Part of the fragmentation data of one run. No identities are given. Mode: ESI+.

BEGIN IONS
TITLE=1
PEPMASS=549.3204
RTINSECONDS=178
89.0538 10
131.0639 3
133.0852 8
134.0869 3
162.9174 3
181.0446 4
188.1032 4
206.0429 3
207.0977 4
229.0479 5
233.0828 9
239.1494 3
254.1354 5
319.1251 3
322.1398 3
328.1811 4
337.1036 100
338.1124 25
339.1507 3
416.1393 3
435.5338 4
441.0183 4
450.5157 5
466.1065 4
486.1437 3
489.3013 3
510.1059 3
538.3303 3
END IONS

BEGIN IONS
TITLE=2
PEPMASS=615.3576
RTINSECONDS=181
89.0563 43
115.0382 45
127.0337 43
133.0823 100
166.0841 49
178.1153 73
210.1172 76
232.1365 43
253.0580 39
254.1271 39
304.2367 40
305.1354 43
319.6832 43
323.1607 39
396.8673 45
402.1136 39
412.2406 43
455.0565 40
484.0826 51
487.8051 42
490.9039 45
528.4905 42
533.8688 40
540.0208 40
544.3423 40
548.8622 51
574.0930 49
611.8268 85
END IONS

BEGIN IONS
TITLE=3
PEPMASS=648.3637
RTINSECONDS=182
83.0109 8
104.1021 6
144.0731 9
166.0809 6
293.1397 7
323.1383 7
337.1020 100
338.0593 9
338.1066 10
349.0057 7
379.0307 8
382.1998 7
438.0661 8
438.2135 7
466.4870 7
467.1016 7
478.4238 7
506.3253 9
515.1355 8
530.7053 6
536.9476 8
572.2036 7
605.9564 9
630.0858 9
635.6957 8
639.3266 9
645.3399 7
648.3649 17
END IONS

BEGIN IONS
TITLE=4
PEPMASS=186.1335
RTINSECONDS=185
107.0473 6
121.0499 7
123.0782 8
127.0933 22
128.9539 8
145.1028 17
151.0576 9
163.1128 100
163.9406 9
164.0583 7
164.1033 7
165.1226 7
167.1077 7
171.9648 11
175.0816 8
179.9884 10
181.1247 48
END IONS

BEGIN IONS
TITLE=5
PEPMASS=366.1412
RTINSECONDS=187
141.0898 10
141.1451 11
165.0902 18
244.0952 11
245.1774 12
249.0969 13
250.0986 9
262.1561 11
264.9585 7
307.1609 10
309.1704 10
311.1202 9
318.1081 7
321.1470 8
323.0933 10
324.8724 9
329.2061 9
341.9055 8
342.9246 7
346.2362 9
350.2026 10
351.1774 17
366.1391 100
END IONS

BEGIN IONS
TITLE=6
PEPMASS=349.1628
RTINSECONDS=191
123.0758 12
185.0982 26
215.0018 12
217.0884 20
227.9595 25
245.0126 14
258.1487 17
276.9972 23
277.2301 17
278.9401 20
280.1080 17
280.9819 26
287.0561 16
289.0909 14
290.1295 23
298.1664 27
306.9645 17
313.1934 24
329.0641 12
347.1077 12
347.1450 12
349.1604 100
END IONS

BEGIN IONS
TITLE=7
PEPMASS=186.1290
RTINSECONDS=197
74.9298 9
75.0209 15
98.9793 7
107.0507 4
127.0832 4
135.9426 7
145.1042 24
146.9647 4
162.0939 5
163.0024 19
163.1139 100
163.9435 7
164.1184 6
165.1141 5
173.0784 9
181.1246 48
186.1298 32
END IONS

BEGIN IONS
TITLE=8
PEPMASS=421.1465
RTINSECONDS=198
115.0482 2
171.1018 2
191.0689 2
193.1096 2
213.1149 2
218.0876 2
225.0636 2
227.1305 3
245.1377 2
263.0390 2
267.0714 2
273.1955 2
276.9324 2
278.0546 2
325.8596 2
335.0755 2
351.9446 2
361.1396 2
367.2476 2
383.1950 3
389.0074 2
399.1114 2
401.2334 3
416.8332 2
417.2358 2
419.2404 7
419.3509 2
421.1458 100
END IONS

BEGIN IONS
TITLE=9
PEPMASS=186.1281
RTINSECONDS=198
75.0231 24
76.9235 10
76.9996 18
79.0137 6
83.0807 9
112.9496 6
127.0905 19
128.9540 10
144.9905 9
145.0997 12
146.1040 6
147.0777 13
163.1143 100
164.1044 13
169.0856 10
174.0382 11
181.1226 33
END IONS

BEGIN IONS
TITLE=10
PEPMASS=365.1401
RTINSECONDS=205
105.0260 5
120.9875 4
148.0446 5
161.0944 4
177.0868 4
181.0367 5
231.1027 5
239.0567 6
244.9126 6
251.1222 5
267.1712 5
268.9274 4
277.0190 4
287.0797 5
290.9421 6
299.0104 6
313.0989 4
323.0274 3
329.1030 4
341.0917 11
341.1212 4
343.0344 3
348.2682 4
357.1680 5
358.8409 4
363.0781 3
363.2617 3
365.1359 100
END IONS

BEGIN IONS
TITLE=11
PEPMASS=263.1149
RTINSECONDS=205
99.9842 7
140.0624 7
144.9881 8
199.0685 6
212.9835 7
219.0070 6
232.0627 9
241.1116 6
261.1121 100
263.1168 37
END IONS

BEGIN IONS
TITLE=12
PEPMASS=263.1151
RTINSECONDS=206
123.1124 13
204.0845 12
205.0871 8
230.0819 11
233.1004 11
243.1220 10
261.1107 100
261.1481 11
263.1145 40
END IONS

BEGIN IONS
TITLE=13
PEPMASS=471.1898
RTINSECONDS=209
97.0230 8
140.0745 6
189.0544 9
221.1517 7
226.1668 6
245.0672 8
255.1081 7
255.9875 8
263.0764 9
273.0612 5
297.1227 6
301.0852 5
301.1154 13
326.8631 10
350.0534 10
368.9299 10
385.1097 6
385.2202 7
388.2301 8
392.2815 5
401.2795 6
405.1440 8
427.0466 7
437.1972 6
444.8302 6
454.2011 5
455.8851 6
471.1866 100
END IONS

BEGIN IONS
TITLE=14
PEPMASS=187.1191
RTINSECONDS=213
104.0556 8
114.9527 7
130.9483 7
145.1004 6
163.1104 9
163.9477 8
164.0492 8
172.0730 13
174.0765 7
181.0066 5
181.1213 9
181.9479 7
187.1171 100
END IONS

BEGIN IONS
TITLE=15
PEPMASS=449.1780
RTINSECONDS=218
128.0686 7
141.0237 7
159.1064 10
206.0950 9
215.1336 10
241.1704 12
263.0825 7
274.9276 7
277.1504 11
281.1929 9
306.0718 7
309.0972 9
324.7035 8
329.1815 10
330.2173 7
345.2343 7
364.0029 11
367.1842 7
368.9261 7
378.0605 11
406.4441 10
413.0331 7
423.4719 8
429.0397 7
438.1080 7
447.2368 19
447.2773 9
449.1749 100
END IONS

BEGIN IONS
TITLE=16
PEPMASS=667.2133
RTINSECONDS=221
109.0977 11
237.1024 13
283.0486 7
302.1333 10
337.1072 76
338.0620 12
338.1118 7
339.1102 19
347.1151 8
353.1013 100
354.1006 32
371.1800 8
401.1616 7
407.2147 6
443.9198 6
501.0096 10
519.9864 8
521.2814 7
543.5679 8
544.2083 7
571.2058 6
577.0977 10
587.8829 9
608.9876 8
611.6381 9
622.0308 13
664.3795 9
665.4077 10
END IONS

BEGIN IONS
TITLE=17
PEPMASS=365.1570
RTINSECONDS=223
123.0362 74
144.0835 49
163.0715 71
217.0768 71
267.9845 60
273.9934 100
285.2610 80
286.9588 60
287.9130 77
298.8874 66
305.0678 54
309.1191 66
314.9796 60
319.1899 83
322.8631 60
325.1297 46
345.1101 51
346.2414 57
354.1988 86
354.6571 66
359.2402 60
363.1108 63
363.2498 51
END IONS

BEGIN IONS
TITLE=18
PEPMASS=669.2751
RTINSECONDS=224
131.0745 9
149.0596 12
237.9906 9
317.0503 8
337.1071 100
337.9522 11
339.0954 10
353.0030 7
353.0975 39
353.1521 10
354.1050 11
379.0422 7
385.1635 9
409.2143 10
416.7518 8
478.6843 10
489.2231 11
512.7792 8
528.7176 8
546.3224 9
610.0291 8
610.2683 12
611.2781 8
665.4131 8
666.4139 9
667.2980 8
667.3648 8
669.2758 89
END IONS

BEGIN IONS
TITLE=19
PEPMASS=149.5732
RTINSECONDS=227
105.0315 100
END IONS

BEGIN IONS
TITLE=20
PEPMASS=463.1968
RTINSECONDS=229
160.9826 6
179.9136 11
211.1418 7
214.9148 7
239.0320 5
243.0876 14
249.0424 6
263.1170 6
267.1720 8
303.1189 7
355.1301 7
369.1727 7
372.2686 6
383.0169 11
384.1336 7
396.9472 6
418.9738 10
421.2131 7
426.3429 6
429.2353 6
432.6640 8
435.0345 9
442.3160 10
442.3451 6
447.3329 6
461.2241 6
461.2876 14
463.1939 100
END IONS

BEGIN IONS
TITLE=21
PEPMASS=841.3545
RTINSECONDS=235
193.0843 8
196.0123 11
222.1373 7
275.1620 13
295.0423 10
316.1135 9
335.2207 13
340.0334 8
415.1518 8
453.3024 7
606.8086 7
625.6953 9
629.9225 7
648.3931 11
659.7565 10
667.3665 7
678.3201 8
695.2984 8
695.9987 7
721.3086 8
734.0039 7
734.0806 10
766.9171 8
781.3224 10
785.1672 10
822.9787 13
826.1466 10
841.3452 100
END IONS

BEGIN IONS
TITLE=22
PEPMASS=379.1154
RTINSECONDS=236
117.0687 8
133.9657 6
189.0395 7
194.9124 7
201.1262 7
285.9845 7
295.1135 7
305.1783 8
314.8562 10
318.9000 7
326.9966 6
327.9968 9
336.1572 8
342.1190 8
345.2332 8
349.1685 10
351.6552 11
356.8516 5
359.2440 7
369.0184 7
370.0171 6
371.0876 6
379.1133 100
END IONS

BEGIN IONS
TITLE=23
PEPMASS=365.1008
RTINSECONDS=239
90.9712 6
157.1184 10
181.0745 9
195.1207 7
199.0952 5
243.0999 8
257.1108 9
266.9033 6
282.8069 7
303.2377 10
310.1826 8
330.2077 6
341.0963 7
349.2329 5
363.1428 7
363.2116 8
365.1022 100
END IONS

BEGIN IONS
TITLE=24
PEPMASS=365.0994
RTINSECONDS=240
127.1095 6
180.9901 4
188.9170 5
195.0981 5
195.1652 6
205.0745 6
209.0950 5
211.1018 4
213.0842 6
221.1131 6
241.1448 9
243.0526 5
244.1039 4
255.0608 6
260.2335 4
286.9334 4
313.2014 5
323.0656 5
326.1571 5
331.0323 5
333.0164 4
341.1062 5
345.2127 4
345.2661 4
348.8615 6
356.3109 4
363.2141 10
365.1009 100
END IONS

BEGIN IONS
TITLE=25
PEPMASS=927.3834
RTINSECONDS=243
207.1748 10
224.9440 8
267.1725 9
309.0554 7
335.1595 8
369.1094 8
386.1824 7
438.2054 10
579.3920 7
582.8926 9
600.3720 9
612.0714 8
633.5001 9
692.6071 8
695.4457 12
697.5349 8
701.3570 8
768.2979 8
775.6680 9
780.6970 12
789.2771 8
790.0896 7
807.3339 13
865.1177 9
867.3388 10
888.0367 13
925.6472 9
927.3845 100
END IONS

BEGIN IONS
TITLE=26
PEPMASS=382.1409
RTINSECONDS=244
98.9814 8
110.0539 7
168.0365 6
188.1129 8
209.1508 9
213.0328 34
223.1097 13
261.1107 7
281.1660 6
297.8968 8
311.0125 9
313.0619 11
320.1536 9
325.0751 9
333.1733 13
335.1483 32
336.1486 14
337.1243 16
337.2191 7
349.2807 10
353.1992 10
356.9221 11
357.1992 11
363.1911 9
364.2466 6
380.2798 6
382.1352 100
END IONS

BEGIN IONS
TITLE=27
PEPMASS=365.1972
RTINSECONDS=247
124.0199 81
207.0524 48
215.9991 35
237.1072 48
245.9655 46
249.1210 100
273.0943 40
283.8947 69
284.9319 40
286.8537 58
300.9200 40
315.0751 52
345.0106 71
345.9765 42
346.1628 77
347.2653 52
348.1906 33
363.2112 40
END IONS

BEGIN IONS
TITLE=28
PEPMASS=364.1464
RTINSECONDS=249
121.0595 56
154.9225 47
178.9995 56
181.1210 58
208.9322 53
232.9661 83
243.1049 47
267.1043 53
311.0282 53
318.1489 69
328.9976 94
330.9816 44
341.1376 58
343.1162 44
346.1480 67
353.6737 69
359.1412 100
END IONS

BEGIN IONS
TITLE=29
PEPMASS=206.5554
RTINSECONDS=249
105.0294 100
135.1173 7
146.9689 7
149.9731 6
160.9868 10
161.1689 8
168.9923 8
178.9989 16
189.1608 6
195.0188 5
195.0491 64
197.0126 11
200.9833 6
204.0531 21
END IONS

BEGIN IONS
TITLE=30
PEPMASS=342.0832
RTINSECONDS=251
105.0286 82
106.0338 8
149.0563 100
150.0602 13
163.0758 12
200.9863 3
201.9824 3
210.9907 4
215.0260 4
221.9911 4
238.9966 26
239.9310 4
252.9012 5
257.0052 7
262.0755 5
265.0122 10
267.0163 8
281.0295 6
282.9649 4
283.0266 89
284.0324 5
285.0459 6
287.0157 5
317.1960 4
339.1128 4
340.1125 22
340.2538 24
342.0853 17
END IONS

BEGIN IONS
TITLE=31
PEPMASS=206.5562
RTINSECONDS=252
81.0274 8
95.0462 10
105.0296 100
123.1123 9
162.9993 10
178.9998 7
186.0385 10
190.1655 6
195.0482 58
196.0495 10
197.0094 33
204.0530 27
END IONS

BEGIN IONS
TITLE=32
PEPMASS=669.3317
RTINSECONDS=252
172.1267 8
193.1266 11
295.2399 8
330.1204 10
336.2575 9
337.1149 20
338.1031 20
352.1811 8
353.0737 51
355.0882 13
355.2139 16
356.0788 9
361.2377 8
371.2056 25
372.2132 10
373.0575 8
373.2236 27
374.2323 13
391.2316 13
426.2698 8
508.1275 8
529.0013 8
638.4698 10
656.9820 9
667.2119 12
667.3119 28
667.3714 12
669.3334 100
END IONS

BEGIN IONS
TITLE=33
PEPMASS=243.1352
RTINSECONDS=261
138.1301 4
193.0839 7
204.0604 7
209.1567 6
243.1342 100
END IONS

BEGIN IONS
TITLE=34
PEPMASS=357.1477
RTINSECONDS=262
95.0820 8
116.9933 7
139.1098 7
212.9965 6
239.1090 5
266.9733 10
271.1577 8
313.8416 9
314.2917 6
316.1743 10
331.3000 7
339.1633 5
355.2122 5
355.2810 9
355.3199 5
357.1474 100
END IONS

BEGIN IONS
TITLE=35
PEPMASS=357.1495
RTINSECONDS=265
125.0551 6
153.0532 4
171.0955 4
219.0148 3
223.1399 4
275.2047 5
296.9835 6
299.2531 4
305.2489 5
315.9599 5
332.3114 5
339.2490 4
340.2696 8
343.6815 4
345.1853 5
346.2073 3
355.2777 8
357.1465 100
END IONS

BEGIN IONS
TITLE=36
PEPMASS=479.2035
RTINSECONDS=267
96.9174 4
107.0432 5
136.0064 4
193.1530 4
201.0837 4
213.8002 5
275.2066 4
327.1934 5
339.2840 4
339.3245 4
346.1433 4
366.3314 4
380.8050 4
381.2819 4
405.1565 5
413.0323 4
419.5056 4
424.1089 4
434.1783 4
443.3085 4
455.3033 4
459.3564 4
462.3294 8
463.3095 4
463.9152 4
476.2411 6
477.2716 4
479.2071 100
END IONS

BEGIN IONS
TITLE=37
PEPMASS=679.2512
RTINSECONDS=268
337.1043 100
338.1079 23
339.1178 3
365.1355 64
366.1371 14
367.1390 3
677.4349 3
END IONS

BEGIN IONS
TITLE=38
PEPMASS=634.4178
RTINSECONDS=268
124.0607 10
133.0815 10
141.0892 9
142.0817 18
154.0844 37
199.1214 12
200.0177 10
205.1189 11
266.1483 10
289.1385 9
309.2267 11
327.8520 11
365.1377 100
366.1432 33
424.3433 22
445.2794 10
454.3584 92
454.4074 12
455.3512 53
456.3476 15
472.3660 32
474.3658 13
493.3717 11
495.8172 11
509.2975 9
515.0961 11
616.4222 12
632.3887 34
END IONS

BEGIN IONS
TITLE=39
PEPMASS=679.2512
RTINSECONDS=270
131.0611 3
163.1046 3
177.1116 3
227.1989 3
261.1164 3
282.8253 4
336.1889 4
337.1043 100
337.1538 3
338.1076 26
363.2298 3
365.1368 64
366.1341 4
386.2231 4
388.0692 4
397.2243 4
456.1699 3
482.2040 3
494.2570 4
514.9366 5
520.3037 4
527.1484 4
574.4836 3
585.0062 3
660.4264 4
671.8713 3
676.3982 4
677.4055 6
END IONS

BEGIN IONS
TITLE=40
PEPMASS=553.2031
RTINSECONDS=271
124.0052 3
124.0743 5
149.0595 14
163.0721 3
163.1086 3
181.0818 4
199.1217 3
243.0707 3
277.1234 3
277.2137 3
331.1939 4
333.1049 5
341.1059 4
404.2519 5
411.7236 3
414.7733 4
431.1726 3
463.0294 4
498.7851 3
537.0585 3
538.8063 4
550.3161 4
550.6609 5
551.2316 4
551.3092 8
551.5568 8
551.6597 10
553.2039 100
END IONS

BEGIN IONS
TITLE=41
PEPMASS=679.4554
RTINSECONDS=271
89.0555 21
117.0857 9
123.0042 7
154.0552 7
166.0899 9
179.1086 7
188.1069 14
291.2272 7
337.1079 73
338.1059 14
343.2541 8
365.1344 39
366.1393 12
383.1635 10
402.2800 8
429.0331 7
451.2228 10
565.3314 9
591.9541 8
612.0397 10
617.4146 7
634.3683 8
639.3593 8
663.1108 8
676.0641 7
676.9029 8
677.4493 11
679.4587 100
END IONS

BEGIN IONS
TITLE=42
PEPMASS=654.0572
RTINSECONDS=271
133.0793 8
165.0883 5
177.1087 5
188.1002 5
209.1197 5
221.1380 5
254.1426 5
287.1570 5
289.1819 5
293.1931 5
294.2220 7
294.6776 5
298.1689 5
325.2040 5
337.1072 100
338.1067 18
383.1859 5
397.1170 5
453.2001 5
462.1336 6
468.7982 7
505.3059 5
576.3047 5
650.8475 6
651.4072 10
652.3246 6
652.4066 12
654.0487 16
END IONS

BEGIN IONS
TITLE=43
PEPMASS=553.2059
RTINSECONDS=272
165.1591 2
168.1205 2
188.1051 2
189.1040 2
199.1197 2
203.0593 2
234.0979 2
243.1472 2
269.0709 2
275.1964 2
302.1793 2
333.0904 4
337.1052 3
362.7138 2
365.1549 2
370.3031 2
388.3038 9
431.1632 4
443.2787 2
460.5152 2
467.7217 2
536.3629 2
549.8493 2
551.3127 10
551.4337 2
551.5635 2
551.6607 8
553.2047 100
END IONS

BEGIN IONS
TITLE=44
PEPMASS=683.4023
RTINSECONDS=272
133.0833 7
144.0764 4
163.1144 4
166.0880 7
182.0911 4
235.7957 7
254.1369 5
335.1670 5
336.1928 5
337.1012 23
338.1151 12
339.0990 5
343.2203 6
355.2109 6
365.1365 53
366.1401 76
367.1421 9
370.2677 5
574.3339 5
665.6863 5
679.4034 6
679.4541 13
680.3589 6
680.4653 23
681.4081 7
681.4712 9
681.7297 11
683.4030 100
END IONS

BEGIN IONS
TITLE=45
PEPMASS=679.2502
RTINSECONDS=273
291.2310 2
319.1867 3
335.2233 3
337.1042 48
337.2040 6
338.1104 12
355.2142 3
365.0661 2
365.1357 100
366.1376 24
367.1378 6
654.0509 5
END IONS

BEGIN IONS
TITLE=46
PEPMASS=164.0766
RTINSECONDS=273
95.0430 2
105.0296 100
106.0341 9
164.0770 52
END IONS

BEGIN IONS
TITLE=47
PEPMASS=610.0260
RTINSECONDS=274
85.0949 2
89.0527 4
102.0639 2
133.0823 6
144.0711 3
146.0928 2
155.0933 3
168.1050 3
177.1124 6
188.0991 2
210.1105 2
289.1874 2
291.2223 2
292.1555 2
309.1927 2
311.1996 5
316.8578 2
329.8527 2
333.2112 4
362.1234 2
560.3870 2
571.3094 2
600.6619 2
602.6926 3
604.0328 2
608.0150 8
608.3596 9
610.0223 100
END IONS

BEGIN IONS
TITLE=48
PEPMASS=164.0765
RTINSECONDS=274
105.0293 100
106.0318 9
164.0756 49
END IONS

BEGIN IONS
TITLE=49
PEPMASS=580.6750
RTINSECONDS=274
85.0982 2
89.0547 7
131.0645 2
133.0726 2
166.0898 3
177.1123 3
188.1028 3
199.1346 2
210.1289 2
218.1165 2
221.1144 2
221.1400 4
222.1385 2
232.1304 2
237.1278 2
243.1204 2
247.2035 2
248.2092 2
287.1641 3
311.2014 3
333.2104 2
451.2198 3
495.2524 2
578.3637 13
578.6655 15
578.8683 10
579.0065 9
580.6725 100
END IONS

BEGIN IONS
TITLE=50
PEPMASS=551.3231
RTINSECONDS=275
89.0555 10
121.0597 3
124.0754 3
133.0818 9
146.0882 3
155.0983 2
166.0894 2
177.1105 6
188.1036 4
208.0894 1
209.1194 2
221.1351 4
232.1299 2
333.7214 3
383.2068 2
407.2067 2
451.2352 2
495.2575 2
501.9910 2
502.2798 2
507.2366 2
543.9978 2
546.8324 2
548.3740 3
549.3146 14
549.6515 16
551.3219 100
END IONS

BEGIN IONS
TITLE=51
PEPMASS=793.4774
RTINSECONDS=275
89.0548 3
133.0828 9
144.0742 3
155.0986 1
168.1012 1
177.1088 3
225.1275 1
232.1268 2
247.2076 2
289.1852 1
291.2293 1
335.2602 1
365.1396 1
451.2218 1
463.2449 1
496.2782 1
547.3074 1
705.4334 1
739.4513 1
744.3873 1
760.4642 1
760.9731 2
761.5180 1
782.9724 1
790.4670 2
790.9921 12
791.4870 7
793.4727 100
END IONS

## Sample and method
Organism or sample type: Homo sapiens
MS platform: maXis
Study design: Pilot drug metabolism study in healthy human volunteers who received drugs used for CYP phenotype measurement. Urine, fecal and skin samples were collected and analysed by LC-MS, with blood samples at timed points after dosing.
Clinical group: healthy
Material: feces
Data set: DrugMetabolism
MassIVE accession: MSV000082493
